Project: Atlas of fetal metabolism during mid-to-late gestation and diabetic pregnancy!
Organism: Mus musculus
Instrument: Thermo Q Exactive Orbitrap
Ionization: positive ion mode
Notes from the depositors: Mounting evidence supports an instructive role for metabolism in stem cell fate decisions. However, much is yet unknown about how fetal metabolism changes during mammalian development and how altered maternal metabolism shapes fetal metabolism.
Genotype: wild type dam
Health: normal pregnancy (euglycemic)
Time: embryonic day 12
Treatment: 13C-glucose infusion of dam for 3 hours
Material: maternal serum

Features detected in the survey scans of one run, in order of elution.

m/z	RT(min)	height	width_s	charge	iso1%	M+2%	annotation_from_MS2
520.3385	1.78	1.5e7	22	1	31	-	LPC 18:2, C26H50NO7P [M+H]+
544.3385	1.78	7.5e6	22	1	35	-	LPC 20:4, C28H50NO7P [M+H]+
258.2785	1.78	5.0e6	19	1	20	-
163.1325	1.78	3.1e6	16	-	-	-
280.1364	1.78	3.0e6	25	1	20	-
203.1386	1.78	2.8e6	16	-	-	-
282.1507	1.78	1.8e6	27	-	-	-
198.1485	1.78	1.6e6	27	-	-	-
200.1641	1.78	1.3e6	35	-	-	-
280.2963	1.78	1.1e6	19	-	-	-
180.1590	1.78	1.0e6	14	-	-	-
454.2913	1.78	7.9e5	22	-	-	-
479.4560	1.78	7.3e5	19	-	-	-
482.3231	1.78	7.2e5	19	-	-	-
307.2372	1.78	6.6e5	19	-	-	-
278.1230	1.78	6.0e5	22	-	-	-
282.3119	1.78	6.0e5	27	-	-	-
280.2228	1.78	5.9e5	19	-	-	-
542.3223	1.78	5.8e5	16	-	-	-
365.3001	1.78	5.7e5	16	-	-	-
278.2994	1.78	5.7e5	27	-	-	-
434.1794	1.78	5.5e5	25	-	-	-
260.1487	1.78	4.9e5	38	-	-	-
301.3117	1.78	4.4e5	22	-	-	-
156.1097	1.78	4.1e5	33	-	-	-
324.2163	1.78	3.8e5	22	-	-	-
344.2421	1.78	3.7e5	22	-	-	-
292.2390	1.78	3.7e5	14	-	-	-
195.1376	1.78	3.7e5	30	-	-	-
183.1489	1.78	3.6e5	22	-	-	-
430.2015	1.78	3.5e5	27	-	-	-
271.1770	1.78	3.5e5	16	-	-	-
332.2342	1.78	3.4e5	27	-	-	-
332.2783	1.78	3.2e5	19	-	-	-
496.3385	1.83	3.9e7	22	1	28	6	LPC 16:0, C24H50NO7P [M+H]+
212.1640	1.83	3.3e6	27	1	15	-
186.1485	1.83	2.5e6	14	-	-	-
280.1998	1.83	9.9e5	27	-	-	-
242.1745	1.83	9.5e5	33	-	-	-
257.2215	1.83	7.4e5	17	-	-	-
360.2006	1.83	6.6e5	14	-	-	-
282.2159	1.83	6.0e5	19	-	-	-
494.3233	1.83	5.7e5	17	-	-	-
274.0834	1.83	5.6e5	19	-	-	-
280.3008	1.83	5.4e5	30	-	-	-
511.5183	1.83	5.2e5	14	-	-	-
115.0754	1.83	5.1e5	17	-	-	-
546.3528	1.83	4.7e5	22	-	-	-
278.1853	1.83	4.6e5	19	-	-	-
248.1637	1.83	4.3e5	22	-	-	-
451.3882	1.83	3.9e5	17	-	-	-
181.1219	1.83	3.8e5	19	-	-	-
255.1585	1.83	3.7e5	16	-	-	-
240.1587	1.83	3.4e5	14	-	-	-
172.1691	1.83	3.2e5	34	-	-	-
172.1328	1.88	4.3e7	38	1	10	-	C9H18NO2+
230.2474	1.88	1.2e7	17	1	15	-
171.1488	1.88	1.5e6	17	-	-	-
309.2254	1.88	8.6e5	19	-	-	-
221.1643	1.88	8.3e5	11	-	-	-
363.2156	1.88	6.2e5	11	-	-	-
518.3221	1.88	5.1e5	22	-	-	-
469.1740	1.88	4.9e5	14	-	-	-
224.1639	1.88	4.7e5	17	-	-	-
400.3412	1.88	3.2e5	16	-	-	-
241.1905	1.92	8.3e6	14	1	14	-
135.1014	1.92	4.9e6	11	-	-	-
229.1905	1.92	4.6e6	11	-	-	-
158.1173	1.92	2.8e6	31	1	7	-
190.1435	1.92	2.7e6	11	-	-	-
221.1694	1.92	1.7e6	28	2	28	-
170.1536	1.92	1.4e6	33	-	-	-
152.1278	1.92	1.0e6	14	-	-	-
292.2109	1.92	7.8e5	14	-	-	-
344.2271	1.92	6.5e5	14	-	-	-
345.2051	1.92	5.7e5	23	-	-	-
188.1642	1.92	5.3e5	11	-	-	-
141.0907	1.92	4.6e5	25	-	-	-
453.4041	1.92	4.1e5	20	-	-	-
179.0633	1.92	3.8e5	11	-	-	-
302.1953	1.97	6.1e6	8	-	-	-
192.1288	1.97	5.6e6	8	-	-	-
192.0905	1.97	2.7e6	8	-	-	-
256.1747	1.97	2.5e6	8	-	-	-
290.1953	1.97	2.2e6	11	-	-	-
215.1749	1.97	2.0e6	11	-	-	-
192.1805	1.97	1.0e6	14	-	-	-
354.1665	1.97	8.6e5	8	-	-	-
347.2206	1.97	8.6e5	40	-	-	-
250.1642	1.97	6.6e5	8	-	-	-
280.1423	1.97	5.2e5	23	-	-	-
450.1748	1.97	3.0e5	11	-	-	-
274.1645	1.97	3.0e5	28	-	-	-
192.1590	2.01	6.3e8	11	1	10	-	Triisopropanolamine, C9H21NO3 [M+H]+
201.1593	2.01	2.1e8	11	1	11	-
184.1330	2.01	1.6e7	11	1	10	-	C10H18NO2+
256.1302	2.01	8.1e6	11	-	-	-
174.1486	2.01	6.6e6	14	-	-	-
160.1329	2.01	4.6e6	11	-	-	-	C8H18NO2+
156.1380	2.01	3.4e6	11	-	-	-
223.1412	2.01	2.4e6	11	-	-	-
310.2216	2.01	2.2e6	8	-	-	-
88.0753	2.01	2.0e6	11	-	-	-
202.1434	2.01	1.9e6	52	1	17	-
247.1659	2.01	1.2e6	17	-	-	-
276.1799	2.01	1.0e6	8	-	-	-
138.1275	2.01	9.9e5	8	-	-	-
275.1417	2.01	9.7e5	8	-	-	-
391.2959	2.01	9.2e5	8	-	-	-
244.1536	2.01	8.3e5	23	-	-	-
285.1325	2.01	6.6e5	8	-	-	-
139.1115	2.01	6.4e5	23	-	-	-
185.1280	2.01	6.2e5	14	-	-	-
121.1011	2.01	5.6e5	34	-	-	-
166.1224	2.01	5.4e5	11	-	-	-
226.1434	2.01	5.4e5	37	-	-	-
186.1120	2.01	4.7e5	28	-	-	-
349.2365	2.01	4.3e5	20	-	-	-
214.1432	2.01	3.3e5	37	-	-	-
140.1067	2.01	3.3e5	26	-	-	-
200.1449	2.06	6.3e6	26	-	-	-
187.1438	2.06	2.8e6	23	-	-	-
137.0806	2.06	5.2e5	41	-	-	-
218.1382	2.06	4.6e5	57	-	-	-
217.1713	2.06	4.1e5	26	-	-	-
192.1839	2.06	3.3e5	29	-	-	-
114.0914	2.11	1.6e6	26	-	-	-
302.2445	2.11	4.5e5	21	-	-	-
304.2602	2.15	3.7e5	27	-	-	-
151.0962	2.21	8.9e5	30	-	-	-
462.2968	2.21	7.5e5	18	-	-	-
131.1177	2.21	6.9e5	36	-	-	-
168.1227	2.21	5.6e5	30	-	-	-
146.1173	2.21	5.2e5	33	-	-	-	C7H16NO2+
460.2809	2.21	4.7e5	14	1	22	-
282.1566	2.21	4.3e5	23	-	-	-
327.3360	2.21	4.2e5	55	-	-	-
198.0522	2.26	1.1e7	24	1	5	-
181.0257	2.26	6.7e6	24	1	5	-
173.1282	2.26	6.2e5	33	-	-	-
222.0521	2.26	5.7e5	24	-	-	-
143.0812	2.26	4.5e5	27	-	-	-
162.1122	2.26	4.4e5	39	-	-	-	C7H16NO3+
201.1923	2.26	3.3e5	24	-	-	-
401.3362	2.26	3.0e5	23	-	-	-
197.0932	2.26	2.9e5	33	-	-	-
104.0708	2.30	7.4e5	23	-	-	-
100.0760	2.30	3.0e5	30	-	-	-
208.1539	2.35	3.1e6	39	1	10	-	C9H22NO4+
194.0806	2.40	4.1e5	48	-	-	-
192.2275	2.40	3.5e5	24	-	-	-
123.0552	2.61	6.9e6	28	1	6	-	C6H6N2O [M+H]+
202.1797	2.61	3.8e6	37	1	11	-
247.1070	2.66	3.9e5	43	1	17	-
153.0655	2.70	3.3e6	31	1	8	-	C7H9N2O2+
180.0651	2.70	5.2e5	49	-	-	-
262.0234	2.70	3.1e5	44	-	-	-
146.9800	2.70	2.9e5	57	-	-	-
144.9819	2.75	6.1e5	67	-	-	-
190.0859	2.75	5.3e5	41	1	13	-
309.3254	2.86	3.7e5	47	1	26	-
232.1538	2.91	1.2e6	54	-	-	-	C11H22NO4+
148.1329	2.91	4.0e5	34	1	7	-
156.1017	2.91	3.6e5	57	1	10	-
144.0653	2.96	3.6e5	60	-	-	-
168.0653	3.07	4.2e5	32	1	9	-
281.2943	3.07	3.3e5	45	-	-	-
174.1122	3.12	5.9e5	61	1	9	-
206.0808	3.23	8.3e5	39	1	11	-	Indolelactic acid, C11H11NO3 [M+H]+
134.0599	3.50	7.9e5	23	1	8	-
239.1384	3.50	4.3e5	130	-	-	-	C12H19N2O3+
220.1174	3.61	1.3e6	49	1	10	-	pantothenic acid, C9H17NO5 [M+H]+
190.1070	3.61	3.1e5	157	-	-	-
218.1382	3.66	5.5e5	48	1	15	-
250.1279	3.66	4.3e5	36	1	27	14
258.1693	3.78	5.4e5	20	1	12	-
328.1380	3.78	5.1e5	45	1	35	17
114.0663	3.88	1.0e7	35	1	5	-
158.1173	3.94	6.2e6	35	1	9	-
132.0654	3.94	7.3e5	58	1	7	2	C5H10NO3+
141.0656	3.99	3.9e5	38	1	8	-
203.1386	3.99	3.5e5	22	-	-	-
166.0859	4.04	1.4e7	25	1	10	-	C9H12NO2+
294.1538	4.04	2.3e6	35	1	30	17
120.0808	4.04	1.6e6	25	1	8	3	C8H10N+
300.1739	4.04	5.4e5	35	1	6	-
88.0761	4.15	6.9e5	9	-	-	-
119.0703	4.20	4.6e5	25	1	6	-
159.0624	4.20	3.0e5	22	-	-	-
137.0806	4.25	6.2e6	22	1	5	1
154.1070	4.25	1.9e6	22	1	5	-
88.0761	4.30	4.5e6	13	1	5	-
104.0708	4.30	1.0e6	121	-	-	-
137.0456	4.35	3.7e6	19	1	5	-
171.1124	4.41	1.2e6	454	-	-	-	C8H15N2O2+
112.0507	4.41	1.1e6	25	1	6	-
228.0972	4.41	9.5e5	28	1	12	-
212.1117	4.41	4.3e5	16	-	-	-
132.1017	4.46	2.1e7	41	1	7	-	C6H14NO2+
144.1016	4.46	1.4e7	35	1	7	-	C7H14NO2+
